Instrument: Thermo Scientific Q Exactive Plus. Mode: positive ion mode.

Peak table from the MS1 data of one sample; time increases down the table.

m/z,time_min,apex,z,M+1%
114.0914,1.54,3.2e6,-,-
233.1132,1.54,2.8e6,1,13
151.0615,1.54,1.5e6,-,-
351.1761,1.54,9.5e5,1,16
190.1074,1.56,1.7e6,1,9
174.1238,1.56,7.8e5,-,-
229.1185,1.57,1.8e6,1,10
238.1073,1.57,5.2e5,-,-
264.1442,1.58,1.9e6,1,14
294.1544,1.58,7.7e5,1,12
176.0377,1.58,7.6e5,-,-
132.0530,1.58,7.1e5,-,-
217.1548,1.60,2.9e6,1,13
230.1136,1.60,2.6e6,1,9
409.1815,1.60,1.0e6,-,-
346.1971,1.60,5.1e5,-,-
261.1445,1.62,2.0e6,1,16
242.1134,1.62,4.6e5,-,-
220.1181,1.64,8.7e5,1,14
132.0516,1.64,7.4e5,-,-
299.1238,1.64,4.7e5,-,-
153.0658,1.66,7.8e5,-,-
212.1030,1.67,5.2e5,-,-
176.1282,1.70,2.9e6,1,7
228.1709,1.70,5.6e5,1,18
146.0812,1.71,7.9e5,-,-
182.0674,1.73,4.0e6,1,6
240.1806,1.73,4.7e5,-,-
113.9637,1.74,1.5e6,-,-
184.0606,1.74,4.5e5,-,-
140.0343,1.75,5.9e5,-,-
203.1392,1.75,5.6e5,1,11
88.0758,1.77,4.1e6,-,-
144.1021,1.77,1.1e6,1,7
248.1493,1.77,4.4e5,-,-
186.0763,1.81,1.2e6,1,8
231.1342,1.81,4.8e5,1,11
89.0598,1.82,5.3e5,-,-
230.1389,1.82,5.0e5,-,-
196.1544,1.83,2.8e6,1,7
168.1232,1.83,1.6e6,1,6
98.0601,1.83,4.5e5,-,-
182.1290,1.85,1.8e6,1,8
327.1663,1.88,4.4e5,1,14
434.1891,1.91,9.1e5,1,21
161.0922,1.95,7.6e5,1,6
274.1761,1.98,4.4e5,1,13
213.0871,1.99,2.0e6,1,12
164.0932,2.00,6.5e5,1,8
263.1026,2.05,4.8e5,1,15
89.0791,2.07,2.8e6,1,2
204.0868,2.07,9.1e5,1,8
275.6578,2.08,4.6e5,2,24
199.1078,2.11,4.6e5,1,10
144.0479,2.14,6.1e5,-,-
142.0501,2.21,6.5e5,1,7
101.0598,2.22,8.0e5,1,5
115.0391,2.23,8.6e5,1,5
190.1075,2.23,5.4e5,1,10
87.0443,2.24,7.9e5,-,-
86.0966,2.28,1.6e6,-,-
100.1121,2.29,6.0e5,-,-
217.1549,2.33,2.0e6,1,11
173.1287,2.34,1.1e6,1,8
167.0565,2.43,2.8e6,1,6
251.6291,2.43,4.5e5,2,24
86.0966,2.45,1.7e6,-,-
408.1976,2.48,1.6e6,1,17
156.1384,2.51,4.4e5,-,-
113.9637,2.53,1.5e6,1,3
166.0787,2.53,1.0e6,-,-
141.9587,2.53,7.3e5,-,-
101.0791,2.61,2.4e6,1,3
127.0502,2.63,2.0e6,1,5
88.0758,2.64,1.5e6,-,-
118.0863,2.67,3.4e6,-,-
166.0788,2.67,2.1e6,-,-
113.9638,2.67,1.4e6,-,-
91.0541,2.67,1.4e6,-,-
93.0699,2.68,6.4e5,1,11
118.0652,2.69,5.0e5,1,10
107.0491,2.70,2.7e6,1,7
149.0598,2.70,2.6e6,1,10
91.0541,2.70,1.8e6,1,7
331.1651,2.70,1.3e6,1,18
351.1760,2.70,5.4e5,1,16
131.0492,2.72,4.1e6,1,10
167.0837,2.72,1.5e6,-,-
99.5123,2.72,7.3e5,-,-
139.9822,2.72,5.6e5,-,-
158.9615,2.73,1.8e6,1,3
267.0975,2.73,6.3e5,1,14
162.9983,2.73,5.1e5,-,-
219.1339,2.76,5.1e5,1,10
98.5121,2.80,2.7e6,-,-
254.1599,2.83,1.1e6,1,10
191.0914,2.85,8.1e5,1,8
255.1453,2.90,6.8e5,1,12
238.1187,2.90,4.9e5,1,14
210.1126,2.91,4.5e5,-,-
203.1392,3.02,6.7e5,1,8
160.0970,3.06,1.5e6,1,7
115.0391,3.10,1.1e6,1,5
128.1071,3.13,7.5e5,1,7
146.1177,3.15,2.9e6,1,7
86.0967,3.15,1.3e6,-,-
233.1498,3.22,7.2e5,1,11
189.1235,3.23,3.4e6,1,8
247.1290,3.35,2.1e6,1,10
158.9616,3.37,1.5e6,-,-
230.0485,3.37,5.1e5,1,10
261.1447,3.39,8.5e5,1,12
212.1494,3.40,9.1e5,1,9
244.2022,3.40,4.7e5,1,13
254.1600,3.53,2.6e6,1,10
209.1022,3.53,1.4e6,1,8
91.0391,3.64,5.7e5,-,-
189.1235,3.69,2.6e6,1,9
231.1706,3.69,7.5e5,1,8
443.2025,3.69,4.4e5,-,-
233.1499,3.72,5.3e5,1,10
242.1865,3.75,4.8e5,1,13
188.0708,3.81,8.7e5,1,12
205.0974,3.83,1.4e6,1,11
247.1115,3.83,9.9e5,1,10
285.0541,3.83,7.4e5,1,12
247.1290,3.84,2.1e6,1,10
173.1651,3.87,1.0e6,1,9
365.1920,3.87,5.7e5,1,16
208.0607,3.91,2.8e6,1,10
162.0551,3.91,6.9e5,1,8
261.1447,3.92,8.9e5,1,12
480.2188,3.92,5.3e5,1,22
122.0965,3.97,8.1e5,1,8
105.0700,3.98,1.2e6,1,8
196.1446,4.00,1.4e6,1,10
218.1026,4.02,5.4e5,1,11
452.2239,4.03,5.8e5,1,21
231.1706,4.07,2.0e6,1,10
86.0967,4.07,1.4e6,-,-
232.2022,4.07,8.3e5,1,11
128.1071,4.07,6.9e5,1,7
255.1341,4.10,7.9e5,1,13
237.1236,4.10,4.9e5,1,14
107.0492,4.13,1.9e6,1,7
270.1926,4.13,9.1e5,1,14
187.1805,4.14,1.7e6,1,8
339.1554,4.16,8.5e5,1,19
197.0672,4.20,5.3e5,-,-
115.0755,4.20,5.1e5,-,-
304.1771,4.30,1.0e6,1,16
298.1863,4.32,3.0e6,1,14
235.1179,4.32,2.4e6,1,10
427.2190,4.32,8.1e5,1,20
270.1550,4.33,2.3e6,1,11
86.0966,4.33,1.4e6,-,-
271.0815,4.35,6.8e5,1,15
393.2233,4.35,4.7e5,-,-
286.1343,4.36,1.7e6,2,26
473.2970,4.37,8.1e5,1,22
227.1394,4.37,4.7e5,1,12
231.1705,4.41,4.0e6,1,10
88.0758,4.41,1.0e6,-,-
238.0713,4.41,5.5e5,-,-
101.0598,4.42,8.9e5,-,-
181.0721,4.42,8.6e5,-,-
192.0656,4.42,8.5e5,1,11
496.1924,4.42,4.6e5,-,-
255.1341,4.42,4.4e5,-,-
307.1323,4.44,4.6e5,-,-
267.1705,4.45,7.1e5,-,-
345.1306,4.46,1.1e6,1,15
367.1500,4.48,1.2e6,1,18
261.1310,4.48,8.8e5,1,9
261.1446,4.48,6.4e5,-,-
133.0860,4.48,4.5e5,-,-
258.0988,4.49,1.4e6,1,13
223.1080,4.49,1.3e6,-,-
174.1127,4.49,9.6e5,1,8
409.1869,4.53,4.0e6,1,22
118.0863,4.53,2.7e6,-,-
146.0601,4.53,2.2e6,1,7
159.0918,4.53,1.9e6,-,-
224.1118,4.53,1.5e6,2,20
144.0808,4.53,1.1e6,1,14
118.0651,4.53,1.1e6,1,10
132.0808,4.53,1.1e6,-,-
130.0651,4.53,8.9e5,-,-
206.0951,4.53,7.3e5,-,-
447.2159,4.53,5.5e5,-,-
249.1235,4.53,4.5e5,1,14
275.1101,4.54,1.1e6,1,11
298.1861,4.55,3.0e6,1,12
116.0706,4.57,1.8e6,1,6
238.0711,4.57,6.2e5,1,12
262.0711,4.62,7.3e5,1,14
391.7050,4.62,5.2e5,1,10
86.0966,4.63,1.4e6,-,-
209.1385,4.65,3.6e6,1,8
254.1964,4.65,1.5e6,1,10
